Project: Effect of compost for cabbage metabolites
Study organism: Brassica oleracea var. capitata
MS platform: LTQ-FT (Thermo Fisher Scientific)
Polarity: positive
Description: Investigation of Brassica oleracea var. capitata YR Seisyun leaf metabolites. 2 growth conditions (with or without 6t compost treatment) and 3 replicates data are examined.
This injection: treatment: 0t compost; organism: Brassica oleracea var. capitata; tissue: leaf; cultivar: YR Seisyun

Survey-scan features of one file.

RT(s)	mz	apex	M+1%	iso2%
3215	726.391	2.9e4	-	-
3215	1035.428	1.8e4	-	-
3215	497.111	1.5e4	-	-
3215	117.590	1.3e4	-	-
3215	494.120	9.3e3	-	-
3216	189.018	1.7e4	-	-
3216	1028.514	1.4e4	-	-
3216	1385.398	8.7e3	-	-
3216	810.942	8.5e3	-	-
3216	728.332	8.2e3	-	-
3216	493.107	5.6e3	-	-
3218	1122.646	2.0e4	-	-
3218	838.638	1.9e4	-	-
3218	667.606	1.2e4	-	-
3220	609.270	2.4e4	-	-
3220	363.171	1.7e4	-	-
3220	730.450	1.4e4	-	-
3220	1140.734	7.5e3	-	-
3221	363.174	1.3e4	-	-
3223	269.809	1.3e4	-	-
3223	824.574	1.2e4	-	-
3223	825.540	1.2e4	-	-
3223	1119.655	1.1e4	-	-
3223	1133.744	9.7e3	-	-
3225	824.510	2.2e4	-	-
3225	599.409	1.4e4	-	-
3227	188.019	2.6e4	-	-
3227	380.037	2.3e4	-	-
3227	1125.723	2.1e4	-	-
3227	1139.617	1.0e4	-	-
3227	608.269	9.3e3	-	-
3227	1141.576	6.9e3	-	-
3227	829.465	6.1e3	-	-
3228	727.329	2.6e4	-	-
3228	562.320	1.7e4	-	-
3228	1287.173	1.7e4	-	-
3228	539.625	1.6e4	-	-
3228	641.271	1.3e4	-	-
3228	1214.175	1.2e4	-	-
3228	236.168	1.1e4	-	-
3228	561.801	6.2e3	-	-
3230	824.537	3.1e4	-	-
3230	117.589	1.7e4	-	-
3230	1219.779	1.6e4	-	-
3230	628.499	1.4e4	-	-
3230	1286.170	1.2e4	-	-
3230	777.233	1.2e4	-	-
3230	1139.730	1.1e4	-	-
3230	378.018	8.4e3	-	-
3230	363.188	7.8e3	-	-
3232	562.363	1.2e4	-	-
3232	924.606	1.2e4	-	-
3232	1123.510	9.4e3	-	-
3232	1125.543	7.1e3	-	-
3232	189.020	7.0e3	-	-
3232	810.961	5.6e3	-	-
3233	561.818	2.8e4	-	-
3233	223.540	1.0e4	-	-
3233	1123.826	7.3e3	-	-
3237	309.997	3.5e4	-	-
3237	1372.382	1.5e4	-	-
3237	1101.630	8.4e3	-	-
3237	1141.579	6.9e3	-	-
3238	1126.606	7.8e3	-	-
3240	540.612	3.5e4	-	-
3240	189.015	1.5e4	-	-
3240	379.045	1.1e4	-	-
3242	188.019	2.9e4	-	-
3242	376.022	2.1e4	-	-
3242	729.447	1.9e4	64	-
3242	1383.402	1.4e4	-	-
3242	266.232	1.3e4	-	-
3242	852.248	1.0e4	-	-
3242	304.646	6.6e3	-	-
3243	189.018	1.8e4	-	-
3243	810.454	5.3e3	-	-
3245	1100.714	3.2e4	-	-
3245	235.186	1.1e4	-	-
3245	870.702	7.0e3	-	-
3246	382.029	3.0e4	-	-
3246	584.473	1.5e4	-	-
3246	810.939	9.1e3	-	-
3246	1121.731	8.2e3	-	-
3246	1221.347	7.6e3	-	-
3248	470.357	1.6e4	-	-
3248	780.553	1.4e4	-	-
3248	727.396	9.3e3	-	-
3250	1384.398	1.3e4	-	-
3250	818.914	1.0e4	-	-
3251	188.018	2.6e4	-	-
3251	609.270	2.1e4	-	-
3251	811.903	8.2e3	-	-
3251	725.460	7.5e3	-	-
3255	309.997	3.2e4	-	-
3255	708.468	1.4e4	-	-
3255	540.447	1.3e4	-	-
3255	304.636	9.2e3	-	-
3255	771.464	6.9e3	-	-
3256	359.751	1.3e4	-	-
3256	269.812	1.1e4	-	-
3256	562.846	1.0e4	-	-
3256	223.540	9.6e3	-	-
3256	1101.611	6.3e3	-	-
3258	188.020	2.2e4	-	-
3258	703.212	1.0e4	-	-
3258	925.272	1.0e4	-	-
3258	1139.695	9.8e3	108	-
3258	810.959	6.4e3	-	-
3260	1218.776	1.7e4	-	-
3260	117.589	1.5e4	-	-
3260	1060.680	8.3e3	-	-
3261	266.232	1.6e4	-	-
3261	851.251	1.5e4	-	-
3261	724.469	7.7e3	-	-
3261	1122.857	7.4e3	-	-
3261	726.289	5.8e3	-	-
3263	308.000	3.5e4	-	-
3263	771.502	2.9e4	41	-
3263	716.567	1.5e4	-	-
3263	1127.692	1.4e4	-	-
3263	539.622	1.3e4	-	-
3263	376.021	1.2e4	-	-
3263	766.532	1.2e4	-	-
3263	672.525	9.0e3	-	-
3263	494.120	6.8e3	-	-
3265	309.997	2.9e4	-	-
3265	587.467	1.9e4	54	-
3265	359.740	1.1e4	-	-
3265	125.347	7.9e3	-	-
3265	1085.694	7.1e3	-	-
3267	1357.796	1.6e4	-	-
3267	607.291	1.0e4	-	-
3267	363.186	6.5e3	-	-
3268	282.279	2.2e4	-	-
3268	496.421	1.2e4	-	-
3268	766.509	1.1e4	75	-
3268	932.544	1.0e4	-	-
3268	1133.744	9.9e3	-	-
3268	767.535	8.8e3	-	-
3268	773.521	8.1e3	-	-
3270	808.558	1.8e4	-	-
3270	813.513	1.4e4	-	-
3270	376.052	6.5e3	-	-
3270	382.036	5.0e3	-	-
3272	541.281	9.3e3	-	-
3274	628.499	1.4e4	-	-
3274	780.527	7.9e3	-	-
3274	405.196	5.1e3	-	-
3275	931.540	2.0e4	-	-
3275	376.022	2.0e4	-	-
3275	363.181	1.4e4	-	-
3275	1139.731	8.4e3	-	-
3277	308.000	3.5e4	-	-
3277	188.019	2.9e4	-	-
3277	825.547	7.0e3	-	-
3277	271.188	6.7e3	-	-
3277	1082.497	5.0e3	-	-
3279	117.589	1.4e4	-	-
3279	359.743	1.0e4	-	-
3279	304.646	6.3e3	-	-
3279	696.350	5.4e3	-	-
3281	777.233	1.2e4	-	-
3281	926.525	6.5e3	-	-
3282	964.621	1.4e4	74	-
3282	729.369	7.9e3	-	-
3282	1102.637	7.3e3	-	-
3284	584.473	2.0e4	-	-
3284	266.232	1.6e4	-	-
3284	1383.400	1.3e4	-	-
3286	864.655	1.3e4	-	-
3286	1123.825	7.1e3	-	-
3288	1139.619	1.5e4	-	-
3288	378.018	1.4e4	-	-
3288	727.347	8.7e3	-	-
3288	562.831	7.0e3	-	-
3288	561.802	5.8e3	-	-
3288	842.654	5.8e3	-	-
3289	495.114	3.6e4	-	-
3289	1385.395	7.8e3	-	-
3291	494.120	9.8e3	-	-
3291	1123.508	8.1e3	-	-
3291	117.591	7.4e3	-	-
3293	382.029	3.3e4	-	-
3293	850.252	2.1e4	-	-
3294	378.018	1.3e4	-	-
3294	998.289	1.2e4	-	-
3296	540.447	1.6e4	-	-
3296	924.272	1.3e4	-	-
3296	852.249	1.1e4	-	-
3296	363.174	8.0e3	-	-
3298	844.689	3.0e4	65	-
3298	1384.398	8.8e3	-	-
3299	235.166	2.9e4	-	-
3303	188.017	2.9e4	-	-
3303	469.354	2.8e4	-	-
3303	189.017	2.8e4	-	-
3303	189.014	2.8e4	-	-
3303	405.208	2.6e4	-	-
3303	376.021	2.3e4	-	-
3303	117.589	1.9e4	-	-
3303	359.747	1.8e4	-	-
3303	236.177	9.0e3	-	-
3305	540.929	3.9e4	-	-
3305	405.196	3.7e4	27	-
3305	189.018	3.6e4	-	-
3305	641.271	3.6e4	-	-
3305	378.018	3.5e4	-	-
3305	377.037	3.2e4	-	-
3305	304.636	2.8e4	-	-
3305	811.441	2.5e4	-	-
3305	189.015	2.0e4	-	-
3305	117.590	1.9e4	-	-
3305	1495.760	1.9e4	-	-
3305	359.752	1.8e4	-	-
3305	657.266	1.7e4	-	-
3305	539.609	1.6e4	-	-
3305	550.852	1.6e4	-	-
3305	270.474	1.6e4	-	-
3305	189.020	1.3e4	-	-
3305	405.451	1.1e4	-	-
3305	641.290	1.0e4	-	-
3305	405.187	9.4e3	-	-
3305	405.470	9.1e3	-	-
3306	405.201	1.7e4	60	-
3306	818.898	1.3e4	-	-
3306	269.816	1.2e4	-	-
3306	117.589	1.1e4	-	-
3309	819.417	2.8e4	-	-
3309	812.421	2.8e4	-	-
3309	609.314	1.8e4	-	-
3309	843.456	1.6e4	-	-
3309	117.590	1.4e4	-	-
3309	1124.651	1.3e4	-	-
3309	811.458	1.3e4	-	-
3309	223.541	1.1e4	-	-
3309	812.402	1.0e4	-	-
3311	154.000	3.0e4	-	-
3311	405.210	2.9e4	-	-
3311	304.646	2.8e4	22	-
3311	834.910	2.6e4	-	-
3311	1101.633	2.5e4	-	-
3311	405.463	2.3e4	-	-
3311	378.046	2.1e4	-	-
3311	579.271	1.9e4	-	-
3311	307.989	1.7e4	-	-
3311	1080.221	1.6e4	220	-
3311	203.096	1.3e4	-	-
3311	270.309	1.3e4	-	-
3311	117.590	1.3e4	-	-
3311	154.999	1.3e4	-	-
3311	380.025	1.1e4	-	-
3311	810.477	1.1e4	-	-
3311	611.300	1.0e4	-	-
3311	154.998	9.7e3	-	-
3311	310.994	8.1e3	-	-
3311	304.624	7.3e3	-	-
3311	812.920	5.6e3	-	-
3313	153.998	1.0e4	-	-
3313	270.130	5.8e3	-	-
3314	154.001	2.1e4	-	-
3314	309.986	1.2e4	-	-
3314	835.414	1.0e4	-	-
3314	376.022	8.0e3	-	-
3316	1120.730	1.1e4	-	-
3319	265.953	4.0e4	-	-
3319	311.992	3.0e4	-	-
3319	311.988	2.0e4	-	-
3319	153.998	1.4e4	-	-
3319	308.977	1.0e4	-	-
3319	117.590	1.0e4	-	-
3319	818.369	1.0e4	-	-
3319	154.997	9.6e3	-	-
3321	154.000	1.3e4	-	-
3321	1123.053	7.4e3	-	-
3321	1102.560	7.3e3	-	-
3322	812.422	2.2e4	-	-
3322	818.397	1.5e4	-	-
3322	269.948	1.0e4	-	-
3322	305.143	9.8e3	-	-
3322	535.272	7.1e3	-	-
3324	610.273	3.8e4	-	-
3324	818.871	1.1e4	-	-
3324	1114.985	5.6e3	-	-
3324	265.949	5.4e3	-	-
3329	379.039	1.3e4	-	-
3329	810.323	4.7e3	-	-
3332	307.989	1.6e4	-	-
3332	269.948	1.2e4	-	-
3332	309.986	1.2e4	-	-
3332	1361.214	7.8e3	-	-
3332	203.096	7.3e3	-	-
3332	609.220	7.0e3	-	-
3332	1217.520	6.5e3	100	-
3332	608.267	6.4e3	-	-
3332	562.345	6.1e3	-	-
3332	810.303	5.4e3	95	-
3332	626.345	4.7e3	-	-
3332	1336.878	4.5e3	-	-
3332	265.956	4.3e3	-	-
3333	818.398	1.2e4	-	-
3333	608.274	1.1e4	-	-
3333	553.262	7.4e3	-	-
3333	1116.557	6.2e3	-	-
3333	306.980	6.1e3	-	-
3333	405.699	5.7e3	-	-
3335	312.998	2.9e4	-	-
3335	610.296	2.4e4	-	-
3335	313.991	1.4e4	-	-
3335	534.937	9.0e3	-	-
3335	154.999	8.8e3	-	-
3335	545.945	8.6e3	-	-
3335	311.004	7.8e3	-	-
3335	1123.534	7.7e3	-	-
3335	811.942	7.7e3	-	-
3335	376.030	5.4e3	-	-
3335	154.002	5.1e3	-	-
3335	155.000	5.1e3	-	-
3335	811.843	4.6e3	-	-
3337	154.001	1.8e4	-	-
3337	313.992	1.2e4	-	-
3338	818.898	6.5e3	-	-
3338	223.541	4.5e3	-	-
3340	1220.568	5.4e3	-	-
3345	235.186	5.2e3	-	-
3346	570.326	6.6e3	-	-
3346	306.980	4.3e3	-	-
3349	819.918	6.0e3	-	-
3349	810.979	4.3e3	-	-
3351	611.264	6.2e3	-	-
3351	1126.047	5.3e3	-	-
3353	377.041	1.1e4	-	-
3353	1125.612	5.4e3	-	-
3353	312.991	4.3e3	-	-
3354	1119.653	5.1e3	-	-
3354	550.828	4.4e3	-	-
3356	1102.620	1.1e4	-	-
3356	269.948	8.6e3	-	-
3356	1233.548	5.4e3	-	-
3356	1279.558	4.8e3	-	-
3358	154.000	8.6e3	-	-
3359	380.032	1.8e4	-	-
3359	309.986	8.1e3	-	-
3359	117.590	5.2e3	-	-
3361	154.001	1.1e4	-	-
3362	640.287	5.0e3	-	-
3366	1081.223	7.1e3	-	-
3366	203.096	4.9e3	-	-
3367	310.997	7.4e3	-	-
3367	611.276	5.8e3	-	-
3372	236.184	3.2e4	-	-
3372	405.218	4.7e3	-	-
3374	1126.049	5.7e3	-	-
3379	1123.719	1.6e4	-	-
3379	154.001	1.0e4	-	-
3382	611.266	4.3e3	-	-
3384	1419.698	4.5e3	-	-
3386	154.999	5.3e3	-	-
3386	236.186	4.9e3	-	-
3386	818.437	4.2e3	-	-
3387	265.954	4.0e4	-	-
3387	810.339	2.6e4	-	-
3387	312.998	2.3e4	-	-
3387	380.032	2.1e4	-	-
3387	1101.633	1.5e4	-	-
3387	609.229	1.2e4	-	-
3387	313.992	1.1e4	-	-
3387	269.948	1.0e4	-	-
3387	309.986	8.5e3	-	-
3387	551.853	8.0e3	-	-
3387	405.219	5.4e3	-	-
3387	155.000	4.8e3	-	-
3387	1253.536	4.7e3	-	-
3387	1125.617	4.6e3	-	-
3389	306.980	5.2e3	-	-
3391	267.951	2.7e4	-	-
3391	307.989	1.2e4	-	-
3391	611.276	4.7e3	-	-
3392	642.275	4.2e3	-	-
3394	269.949	7.9e3	-	-
3394	378.031	7.0e3	-	-
3394	1122.549	4.3e3	-	-
3395	304.642	4.0e4	-	-
3395	265.954	3.9e4	-	-
3395	810.840	2.3e4	-	-
3395	541.283	1.4e4	-	-
3395	1102.636	1.1e4	-	-
3395	811.342	9.9e3	-	-
3395	203.096	6.1e3	-	-
3395	405.455	5.8e3	-	-
3395	1361.213	5.6e3	-	-
3395	265.956	5.3e3	-	-
3395	810.979	5.2e3	-	-
3395	609.214	5.2e3	-	-
3397	1123.720	1.8e4	-	-
3399	312.000	9.2e3	-	-
3399	311.005	6.0e3	-	-
3404	267.950	2.4e4	-	-
3406	309.986	4.2e3	-	-
3414	236.184	3.1e4	-	-
